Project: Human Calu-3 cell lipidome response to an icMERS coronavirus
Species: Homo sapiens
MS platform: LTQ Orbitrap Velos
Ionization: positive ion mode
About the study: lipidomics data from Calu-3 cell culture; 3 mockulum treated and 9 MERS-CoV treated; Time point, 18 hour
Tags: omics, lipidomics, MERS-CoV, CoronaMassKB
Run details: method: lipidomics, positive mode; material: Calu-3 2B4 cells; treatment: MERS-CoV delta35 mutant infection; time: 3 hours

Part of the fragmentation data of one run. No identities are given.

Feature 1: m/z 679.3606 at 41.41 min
{"MZ": [292.2398,295.2209,315.3559,316.3104,364.1964,365.3259,385.4278,386.3751,444.4753,455.4884,523.3541,533.6383,538.2797,585.6449,591.6653,594.6976,603.5226,618.5455,619.5547,621.2422,622.1679,623.3506,635.3067,636.2452,652.2749,660.7950,661.5957,662.6110], "I": [8.6,15.2,14.5,47.1,20.2,40.4,8.7,13.7,8.3,11.8,9.8,8.5,17.6,11.9,10.6,16.0,8.8,17.3,19.8,35.9,14.2,20.5,20.1,8.5,13.1,15.0,100.0,95.2]}

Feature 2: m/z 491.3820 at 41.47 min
{"MZ": [155.0308,164.9659,210.1314,221.1221,227.1793,235.1724,295.1039,305.1483,333.2520,338.3180,359.2570,361.2862,401.3695,403.2530,406.9972,419.4933,429.4691,431.5178,433.2004,435.3134,447.7810,449.1961,450.9351,455.1990,456.3701,463.4718,473.3924,474.3686], "I": [4.0,4.4,11.8,6.8,4.7,3.1,3.7,4.1,3.4,3.2,3.9,3.1,4.2,6.1,5.0,6.7,6.3,15.9,15.1,7.8,8.4,10.6,3.0,4.7,4.0,3.8,100.0,15.8]}

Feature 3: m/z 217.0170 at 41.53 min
{"MZ": [114.0967,114.9328,129.0133,147.1195,155.1018,157.0708,157.9675,161.0436,170.9413,172.2049,173.0565,175.1044,175.9543,189.1887,199.1314], "I": [3.7,6.8,5.6,7.0,30.7,100.0,7.1,2.2,2.2,2.8,48.3,13.9,14.5,5.9,48.7]}

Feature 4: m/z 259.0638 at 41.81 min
{"MZ": [90.0031,114.9133,122.0232,125.0767,156.9609,168.0933,217.0164,259.0649], "I": [4.1,18.7,4.0,4.7,9.0,4.4,12.7,100.0]}

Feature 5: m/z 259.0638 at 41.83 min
{"MZ": [82.9848,108.9015,111.0641,113.0328,123.0759,130.9833,133.0521,135.0618,137.0334,149.1704,156.8808,161.0801,170.9743,175.0896,181.1983,183.9867,189.1217,199.0183,203.1323,213.2449,215.1956,217.0873,227.2340,231.2681,239.1863,240.1395,241.2487,242.1307], "I": [5.2,3.9,12.9,8.6,19.5,3.4,10.7,12.9,9.7,20.5,20.8,3.6,17.1,3.0,9.4,7.8,19.2,50.6,32.9,14.3,2.5,43.5,14.4,10.5,4.2,13.8,100.0,25.4]}

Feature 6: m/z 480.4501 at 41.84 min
{"MZ": [128.9534,140.1431,166.9329,174.1479,330.1985,335.2539,423.1755,433.6844,463.2291], "I": [37.7,48.7,16.0,100.0,16.2,16.0,15.1,15.9,19.5]}

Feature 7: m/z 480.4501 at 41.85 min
{"MZ": [224.0891,251.2299,339.2705,376.3364,383.3540,392.3095,393.3594,394.8685,396.0215,399.3479,403.6861,406.4675,407.3654,420.3272,421.2964,422.3611,423.0315,434.5037,435.4403,436.4204,438.8724,444.6923,445.4172,452.4432,462.4019,463.3599,464.1227,472.2162], "I": [4.0,3.4,5.8,3.2,4.9,3.5,3.5,12.6,6.2,5.9,5.0,5.1,6.6,13.9,7.6,12.6,5.6,6.2,11.9,3.1,3.7,7.7,11.8,4.9,100.0,65.4,5.8,14.8]}

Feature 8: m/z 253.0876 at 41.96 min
{"MZ": [59.0454,95.0482,111.0986,123.0598,137.1690,138.1192,139.0488,151.1484,168.9938,175.1741,177.1218,192.2120,193.0339,193.9473,195.0906,196.1436,197.1696,210.9694,217.1574,225.1949,235.1747,236.2334], "I": [20.3,2.3,3.5,5.6,4.6,7.3,5.8,3.9,6.5,4.8,5.1,2.6,44.8,2.9,54.7,30.2,4.6,58.2,15.8,2.8,100.0,17.0]}

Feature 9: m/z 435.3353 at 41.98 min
{"MZ": [85.0045,126.9636,128.0354,141.0853,142.1429,143.1553,149.0409,276.2067,277.2017,289.2036,290.2408,291.1459,294.2059,295.2513,307.3804,308.2219,309.2904,321.1237,323.0328,325.0521,369.4191,375.3333,377.3903,391.2516,393.4128,399.4785,417.3874,418.3871], "I": [35.7,40.3,27.9,36.4,27.0,8.6,9.5,30.3,23.1,10.6,25.0,25.7,24.2,22.4,7.0,21.5,20.0,9.3,14.7,7.1,10.9,18.9,21.1,9.1,8.9,7.6,100.0,31.8]}

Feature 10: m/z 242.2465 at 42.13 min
{"MZ": [73.9933,102.1387,125.0847,128.0484,142.0259,149.1003,165.0677,166.0137,169.0845,171.1209,178.1707,180.2054,182.0101,183.0219,184.1413,186.0974,196.1785,197.2005,198.1185,199.1945,200.1306,201.1700,206.2437,207.0326,214.1262,224.1036,225.1309,226.0877], "I": [3.3,14.3,3.3,7.6,9.3,8.1,8.7,4.1,7.4,4.2,12.4,3.9,42.3,23.9,27.9,4.8,16.4,7.8,13.3,5.7,9.0,4.4,9.6,4.0,15.5,73.8,100.0,13.8]}

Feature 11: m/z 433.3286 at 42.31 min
{"MZ": [83.0722,85.0366,99.0384,127.0351,141.0407,148.9692,166.9671,275.0872,289.0985,293.1604,307.1734,415.3705], "I": [2.3,51.3,22.2,83.3,94.5,12.2,3.3,88.3,100.0,41.3,38.1,5.0]}

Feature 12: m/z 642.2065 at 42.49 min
{"MZ": [206.9991,223.1030,281.1664,355.1058,371.1157,429.2070,445.1577,501.2749,577.1584,591.4156,593.1129,607.2355,623.8433,624.5664,625.5050], "I": [2.2,13.8,2.5,52.3,60.3,2.3,27.8,2.7,8.1,3.4,100.0,18.1,2.7,5.4,3.2]}

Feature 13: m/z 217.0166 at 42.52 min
{"MZ": [111.0663,114.1061,114.9822,129.0219,129.9207,133.0890,135.1460,146.9824,153.0226,155.0709,157.0311,157.9936,161.0587,173.0436,175.0158,176.0033,180.1928,198.0807,199.0214,200.0615,200.9859], "I": [10.5,5.1,6.8,7.4,2.3,3.1,2.2,2.6,2.3,53.5,100.0,5.1,11.7,52.4,17.1,9.5,2.4,3.7,48.1,3.8,2.2]}

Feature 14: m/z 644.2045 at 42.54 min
{"MZ": [143.8127,154.8664,238.9352,296.3456,357.0657,388.4004,502.8362,596.5862], "I": [57.3,76.1,66.3,54.4,100.0,62.2,52.1,57.4]}

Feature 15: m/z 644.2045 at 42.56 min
{"MZ": [207.0306,209.0407,223.0017,223.9877,225.1005,355.1281,356.1086,357.0425,371.0344,372.0981,373.0681,431.2723,445.1396,446.1587,447.1976,579.2095,584.4500,586.6540,593.6075,595.0833,609.1605,625.6468,626.6224,627.5725,635.4606], "I": [3.8,2.1,11.7,3.2,6.1,18.1,13.3,26.7,17.8,11.6,35.3,2.0,6.7,5.3,18.2,5.1,2.6,3.0,4.4,100.0,20.8,4.1,4.7,3.8,2.2]}

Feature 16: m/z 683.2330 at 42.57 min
{"MZ": [252.2678,256.2628,264.2679,265.2713,282.2781,502.4961,504.5121,520.5089], "I": [10.1,2.6,100.0,19.0,8.8,2.8,2.6,3.4]}

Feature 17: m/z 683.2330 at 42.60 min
{"MZ": [264.2777,265.2119,444.4958,490.5746,491.6874,501.7831,502.5674,503.5956,505.6959,520.5851,521.6097,665.7168], "I": [89.5,19.1,2.2,3.7,4.4,4.4,100.0,39.0,5.8,44.4,17.8,3.8]}

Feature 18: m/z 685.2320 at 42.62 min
{"MZ": [154.9717,265.2118,266.3092,355.1306,356.0759,393.3001,429.1423,430.1245,449.4182,502.6078,503.5422,504.5898,505.6544,506.5794,520.6575,521.6888,522.6761,523.6557,600.4067,625.6949,626.5915,627.5519,631.1195,649.3769,651.0724,666.5768,667.6705,668.7383], "I": [12.1,81.7,38.5,17.5,11.7,19.9,49.0,64.8,11.6,26.4,73.5,100.0,19.1,11.6,15.8,31.6,49.8,16.0,15.0,20.4,14.4,25.0,20.3,19.3,15.8,25.9,99.6,81.0]}

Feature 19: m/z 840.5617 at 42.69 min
{"MZ": [105.0934,113.0000,164.0255,184.0728,198.2533,207.9975,224.9557,235.0276,371.6613,437.2025,438.2063,467.6815,545.9064,655.5632,658.3969,699.3545], "I": [13.3,13.7,13.7,51.5,13.3,100.0,14.0,14.7,14.3,84.8,38.7,14.2,16.5,29.5,19.9,15.4]}

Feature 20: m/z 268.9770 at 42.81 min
{"MZ": [81.0525,97.1033,109.0404,123.1562,125.1403,129.0351,135.1249,137.1107,139.1182,142.1160,149.0818,151.1483,153.1179,155.1346,163.1250,179.1483,186.9484,195.1789,209.1450,210.1352,211.0275,215.2457,223.2036,227.2385,233.1434,234.2294,251.1378,252.2025], "I": [2.0,4.5,5.1,4.2,2.2,2.3,2.4,4.2,2.5,2.8,6.4,2.5,4.1,4.0,4.5,2.8,17.8,2.5,4.9,3.3,3.0,2.4,2.6,2.2,45.1,11.2,100.0,23.5]}

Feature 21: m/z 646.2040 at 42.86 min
{"MZ": [223.1072,223.9932,225.0388,341.3297,355.0913,356.0912,357.0272,358.0866,359.0331,371.2086,372.0786,373.2200,374.2455,375.1449,447.1240,448.1969,449.1497,586.5347,588.5837,594.9136,596.1022,597.1428,604.4301,610.5591,611.3395,627.5481,628.5065,629.4995], "I": [4.8,8.4,15.4,5.8,5.3,4.6,24.5,14.6,16.9,4.9,9.5,30.5,16.7,26.8,12.9,15.8,12.6,8.2,9.8,6.4,19.9,100.0,6.5,6.0,14.4,9.2,20.0,19.7]}

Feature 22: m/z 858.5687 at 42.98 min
{"MZ": [184.0367,303.1524,503.2545,521.2736,557.5293,558.5101,651.6595,659.6270,672.3479,673.6140,744.3287,760.8168,765.8809,771.5755,773.7617,798.7388,799.7277,800.6798,801.6973,808.7542,815.7673,826.7855,827.9239,840.4816,841.4971,847.1312,849.6709,852.3123], "I": [31.3,11.0,100.0,24.1,13.1,10.6,12.2,48.8,40.4,44.1,38.1,14.3,14.2,42.1,21.5,51.7,65.2,27.6,13.1,11.7,18.2,23.2,15.3,91.6,17.3,20.3,27.7,14.3]}

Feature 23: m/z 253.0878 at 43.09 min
{"MZ": [59.0838,95.1076,97.1314,109.1418,113.0624,125.1406,137.0242,138.0023,139.1850,151.0746,168.9539,177.0275,178.1913,191.1749,193.0358,194.9902,196.1004,197.1209,207.1365,210.1615,210.9733,211.8433,217.2096,225.0843,235.1237,236.2171], "I": [47.6,2.9,2.6,3.3,2.6,3.3,5.6,9.8,3.4,6.6,9.5,4.5,4.2,2.3,34.0,90.9,20.6,3.9,5.5,5.3,65.4,2.3,15.0,2.2,100.0,17.4]}

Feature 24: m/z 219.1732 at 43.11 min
{"MZ": [56.9516,71.0331,101.1084,107.0988,113.0713,123.1199,131.9391,135.0590,137.1102,145.1345,149.0952,150.0268,150.9672,159.1776,161.2006,163.1364,175.2102,178.0500,199.1819,201.1236,202.1632,203.2581,204.2075], "I": [3.4,8.7,16.2,24.1,13.5,45.8,6.6,41.2,42.5,38.0,45.0,4.8,3.9,47.5,40.0,100.0,32.1,39.7,2.7,85.6,32.4,60.8,4.6]}

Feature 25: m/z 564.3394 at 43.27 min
{"MZ": [133.0852,219.1737,260.1635,346.1749], "I": [2.0,100.0,26.4,32.7]}

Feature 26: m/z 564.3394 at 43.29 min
{"MZ": [219.0986,260.0907,346.1305,546.5353,547.3401], "I": [11.0,13.1,100.0,5.2,10.2]}

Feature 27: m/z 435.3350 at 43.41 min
{"MZ": [86.0792,127.0865,128.1020,129.0778,141.1202,142.0201,143.1462,148.9599,275.1763,276.1243,277.1743,289.1474,290.1938,291.2022,294.1057,295.1579,308.1065,309.2624,321.0711,322.9353,324.3967,369.3766,375.4071,377.2679,379.1350,399.3418,417.2726,418.4244], "I": [7.6,22.3,19.9,5.8,27.9,17.8,7.2,6.8,17.4,29.0,39.7,18.4,20.8,41.1,9.2,13.5,10.5,12.5,10.5,13.8,6.3,6.5,14.9,23.0,9.2,6.2,100.0,16.4]}

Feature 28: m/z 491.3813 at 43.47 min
{"MZ": [123.1164,128.9528,139.1348,156.9591,171.0578,191.1353,199.9729,200.8563,210.1846,374.8697,449.3523], "I": [71.6,69.3,52.9,42.2,40.3,40.2,40.1,45.8,100.0,50.6,44.1]}

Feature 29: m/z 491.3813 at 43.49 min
{"MZ": [179.0833,210.1685,221.0896,227.1834,269.2103,270.2390,333.2511,361.4360,375.3080,403.3747,405.3287,406.1512,429.2114,431.5291,433.2885,434.2439,435.3328,445.4609,446.8649,449.5215,450.1809,455.5229,459.2746,464.2818,473.4143,474.4038,482.4420,483.2774], "I": [4.4,3.5,2.9,3.6,3.2,5.0,3.3,5.0,3.5,6.3,2.7,3.0,6.5,19.4,9.0,2.8,5.6,3.8,5.4,3.6,3.7,15.3,3.0,4.0,100.0,24.8,5.1,2.9]}

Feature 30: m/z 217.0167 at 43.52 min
{"MZ": [83.0000,106.9921,110.9810,114.1071,115.0480,121.0288,129.1012,133.0767,135.1239,145.0228,146.9555,155.0124,157.0438,157.9785,159.1470,161.0424,173.0443,175.0627,175.9947,188.1666,199.1320], "I": [6.1,2.9,3.2,4.2,6.0,2.2,5.1,4.2,3.7,2.1,4.3,49.2,100.0,18.2,2.3,5.7,46.1,9.0,9.4,2.5,70.1]}

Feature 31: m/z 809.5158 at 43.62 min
{"MZ": [92.1047,160.0494,167.9777,184.0728,185.0770,213.8007,309.7562,411.4986,577.6415], "I": [4.2,5.2,5.4,100.0,10.7,4.7,4.9,4.3,4.4]}

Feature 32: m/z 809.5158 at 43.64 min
{"MZ": [184.0953,185.0137,439.5060,463.3996,479.3185,525.1952,549.6528,598.6925,623.8875,624.5607,626.8589,627.8339,639.4911,665.8847,700.1553,724.5135,725.3626,735.5724,747.9223,749.2208,750.5128,751.5813,756.8721,767.7953,774.1310,774.8254,791.6249,792.5701], "I": [18.3,7.0,5.9,8.0,14.2,7.9,34.8,6.6,15.3,100.0,16.2,10.8,6.3,13.5,5.8,30.6,6.3,12.8,8.6,19.3,43.9,36.4,7.5,8.6,13.7,18.0,99.6,25.4]}

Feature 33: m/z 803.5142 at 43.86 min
{"MZ": [269.2661,281.2596,293.2401,311.2932,339.3032,340.4078,385.3173,465.2718,466.4289,475.4449,603.5804,604.7493,620.5888,649.5070,715.7874,719.5113,729.6693,730.6310,743.6245,744.5499,745.6815,757.7164,761.2834,767.6310,768.5536,785.0848,785.7443,786.6012], "I": [2.8,3.2,9.3,14.5,100.0,3.8,54.1,17.9,5.4,5.4,2.8,9.7,3.2,4.5,2.9,3.1,4.3,2.8,3.9,3.7,7.1,3.1,6.9,3.6,4.3,8.4,57.0,5.7]}

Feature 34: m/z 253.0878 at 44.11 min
{"MZ": [109.0629,123.1483,125.1506,137.1527,138.1097,139.0396,143.0922,151.1855,155.0597,161.1460,165.1199,169.0858,175.1356,175.9258,176.9866,183.1570,193.0553,194.9932,196.2097,196.9789,209.2624,211.0146,217.1839,219.1874,234.0786,235.2273,236.1890], "I": [3.9,2.5,3.8,3.0,3.2,2.5,2.0,6.9,4.8,3.0,4.2,8.2,3.4,3.0,2.4,3.4,35.6,69.1,19.9,2.4,2.3,76.4,13.1,2.7,2.1,100.0,16.0]}

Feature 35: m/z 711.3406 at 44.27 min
{"MZ": [237.1594,337.2855,475.3131,575.5616,623.1282,692.5839,693.6713,694.3333], "I": [2.7,6.0,3.2,4.9,2.1,4.8,13.4,100.0]}

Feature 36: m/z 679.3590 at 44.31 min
{"MZ": [184.0527,185.0355,223.1255,381.3204,441.3730,467.4398,479.3037,501.2226,523.4815,559.4546,581.5742,585.4877,594.2228,594.8734,602.8906,605.5421,618.5918,619.5819,621.3627,623.4208,633.6386,634.7809,643.6418,647.8338,657.4941,660.6960,661.6215,662.5722], "I": [8.8,4.1,2.8,3.5,2.4,2.4,3.9,2.5,2.3,4.4,5.1,5.0,4.0,2.9,4.5,7.0,3.6,8.8,100.0,2.9,3.9,2.7,5.0,3.3,7.2,6.3,21.5,15.0]}

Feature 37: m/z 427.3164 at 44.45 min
{"MZ": [111.0033,129.0167,161.0558,175.0923,185.0786,199.1361,203.0623,221.2461,233.1308,247.1441,259.0964,269.1180,287.2780,295.0639,313.1389,315.2813,325.2251,343.3102,355.3087,366.6806,367.2833,369.4458,371.4498,391.3875,399.4287,409.3625,410.4110,411.5013], "I": [5.1,29.5,4.2,5.4,10.4,5.0,12.7,4.6,6.6,4.8,8.3,96.4,23.5,6.0,7.2,34.8,5.5,6.2,12.4,5.1,20.6,13.7,16.2,10.7,7.0,100.0,20.0,5.2]}

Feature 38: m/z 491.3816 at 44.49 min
{"MZ": [98.9835,108.9018,123.1164,155.0101,170.8565,195.0357,210.1851,236.0031,308.3488,419.5117], "I": [31.9,5.3,9.4,100.0,6.1,7.6,13.9,6.4,6.3,5.0]}

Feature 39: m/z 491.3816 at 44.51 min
{"MZ": [123.0490,154.9129,177.1372,179.1770,207.1562,210.1803,223.1914,235.2524,239.1956,270.2997,283.3120,333.3927,351.3363,403.0573,407.2614,419.4660,431.4699,432.5223,433.5133,435.3651,445.4339,446.4128,449.2756,450.1010,455.4825,461.4686,473.4850,474.4817], "I": [2.8,33.6,5.0,2.7,4.3,10.2,2.7,3.7,6.4,4.4,3.1,4.0,2.5,6.4,3.8,3.4,18.8,2.4,10.3,6.7,8.0,2.4,4.0,3.8,17.1,2.6,100.0,21.5]}

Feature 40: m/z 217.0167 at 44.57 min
{"MZ": [107.1324,111.0219,129.0548,130.0593,155.0594,157.0627,158.0219,173.0226,175.0353,176.2036,199.1096], "I": [2.3,3.0,6.0,2.5,36.0,100.0,8.2,69.0,6.1,2.8,54.2]}

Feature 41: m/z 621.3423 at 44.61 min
{"MZ": [159.0801,161.0959,173.0358,193.0406,213.1630,215.1424,223.0513,225.0670,229.0982,239.0825,243.1731,271.2047,275.0595,279.1135,281.1294,285.1604,295.1447,335.1759,337.1918,351.2065,415.1786,433.1523,453.1205,509.1833,565.2919,621.3464], "I": [0.7,1.1,0.9,0.6,0.6,1.6,2.3,10.0,6.7,9.1,0.5,3.8,0.6,3.4,2.8,1.3,1.3,2.2,5.8,1.1,21.6,2.2,2.7,6.3,1.2,100.0]}

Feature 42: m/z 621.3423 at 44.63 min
{"MZ": [160.9757,172.9552,207.0337,215.0593,224.9788,229.0435,239.0265,241.1143,271.1562,279.0949,281.1358,285.0887,295.1039,335.1675,337.1888,351.2513,415.2028,416.1980,433.1679,509.2365,565.2761,566.4340,603.5546], "I": [5.8,2.8,2.1,2.0,17.1,8.8,16.8,4.7,7.6,3.1,4.8,2.3,3.5,11.6,12.6,4.2,100.0,8.8,6.3,24.6,77.1,2.2,4.0]}

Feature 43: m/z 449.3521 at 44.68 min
{"MZ": [83.0448,85.0277,86.0195,99.0260,100.1138,135.0560,141.0021,142.0585,143.1115,148.9431,151.0163,166.9977,167.9426,289.0163,290.1803,291.1865,307.2151,308.1922,309.1725,347.1417,389.3636,390.2942,391.3742,393.2443,407.3185,413.3835,431.4113,432.3964], "I": [6.8,35.4,17.5,13.9,7.6,5.5,65.7,45.9,15.0,6.1,7.7,6.2,5.0,14.7,33.6,34.8,18.2,80.2,100.0,5.5,9.3,5.2,9.8,5.2,7.3,9.4,73.2,6.4]}

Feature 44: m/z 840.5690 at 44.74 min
{"MZ": [207.9535,437.3557,444.2023,449.2540,461.2593,463.2753,485.2086,503.4442,511.3205,630.2227,655.5817,697.5625,698.6053,753.5209,755.5906,766.4598,768.5704,776.6325,778.5844,780.5571,781.4921,782.5989,796.4518,805.8080,822.6133,823.5958,831.3925,840.5797], "I": [5.4,13.4,5.0,6.9,7.2,51.5,79.7,5.5,8.8,5.3,55.8,100.0,6.6,7.9,21.2,37.7,4.9,5.1,6.7,14.5,12.4,19.7,5.0,5.4,24.0,15.3,7.1,45.8]}

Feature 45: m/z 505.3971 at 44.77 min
{"MZ": [165.2046,385.3424,391.4293,407.3768,417.1954,423.3369,431.3931,433.3855,445.4572,447.3282,449.8013,461.4738,469.4616,470.4451,477.3877,485.3932,486.7369,487.5232,488.4977,497.0806], "I": [7.9,8.6,6.4,9.9,5.9,6.7,6.1,14.9,10.8,12.8,5.5,7.8,9.3,6.1,5.6,7.0,14.2,100.0,42.1,27.8]}

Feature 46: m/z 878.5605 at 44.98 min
{"MZ": [286.9664,463.4343,536.5825,567.7462,597.4174,605.7724,619.5345,621.6423,623.4796,628.7034,679.4322,685.0918,693.7375,697.9084,698.6984,719.8511,731.5911,786.7684,818.8350,819.7313,820.7066,826.4431,843.7228,844.4636,849.2305,858.1534,860.7837,861.7208], "I": [100.0,3.6,7.9,3.6,8.5,3.6,3.4,6.1,9.5,6.1,4.2,3.8,3.4,5.2,6.0,6.5,4.0,4.2,5.5,4.8,6.4,3.6,7.2,3.4,3.2,3.8,23.4,13.6]}

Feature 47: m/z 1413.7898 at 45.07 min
{"MZ": [697.3633,901.7412,1266.8971,1267.8621,1268.9199], "I": [21.6,20.6,100.0,71.7,19.1]}

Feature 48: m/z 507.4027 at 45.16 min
{"MZ": [123.0841,165.0965,197.0627,224.8908,252.3156,253.1685,279.2110,295.3647,347.2655,349.3838,351.4123,389.3399,391.1973,403.3053,409.3766,443.4646,444.5132,447.4030,449.3451,450.1125,451.2946,461.5343,471.4610,477.1104,489.4057,490.4907,499.1827], "I": [2.1,2.1,2.5,2.3,7.6,7.2,2.1,2.8,2.6,3.9,2.6,3.2,2.1,3.2,13.7,2.6,2.1,2.9,8.9,5.6,2.5,7.1,13.0,3.2,100.0,21.9,3.6]}

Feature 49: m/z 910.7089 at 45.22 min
{"MZ": [283.1064,340.3144,369.3953,443.9640,477.4347,628.8083,650.7174,711.6956,719.7015,751.7515,757.5745,785.0537,794.6796,817.7167,820.5951,821.6145,822.6865,823.9595,825.4743,838.0676,850.4962,851.7006,868.4325,880.3616,881.6325,892.6653,893.5841,910.7026], "I": [17.1,20.6,21.3,16.1,17.2,18.0,83.1,19.6,26.4,23.1,18.5,15.2,19.6,23.5,20.1,15.7,24.0,19.4,16.3,25.9,23.8,21.2,24.9,31.5,24.3,61.0,35.2,100.0]}

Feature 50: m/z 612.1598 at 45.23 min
{"MZ": [147.0654,149.0446,167.0552,184.0725,207.0313,221.0840,223.0633,225.0427,266.9981,281.0504,285.0068,299.0611,321.2039,341.0170,355.0690,357.0658,359.0262,400.9832,418.9932,458.9697,475.0023], "I": [52.1,100.0,8.6,2.2,4.4,16.1,27.3,7.4,4.5,45.3,5.9,20.8,2.0,11.3,44.2,4.8,6.5,48.9,9.0,8.5,24.0]}

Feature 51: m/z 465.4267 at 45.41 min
{"MZ": [110.9991,125.0509,267.2436,281.1988,283.2999,295.2183,297.2250,309.3751,357.3442,375.3513,393.3604,411.3653,447.4325], "I": [2.1,2.4,2.0,2.9,2.3,2.8,3.1,2.3,3.1,40.4,100.0,15.1,7.4]}
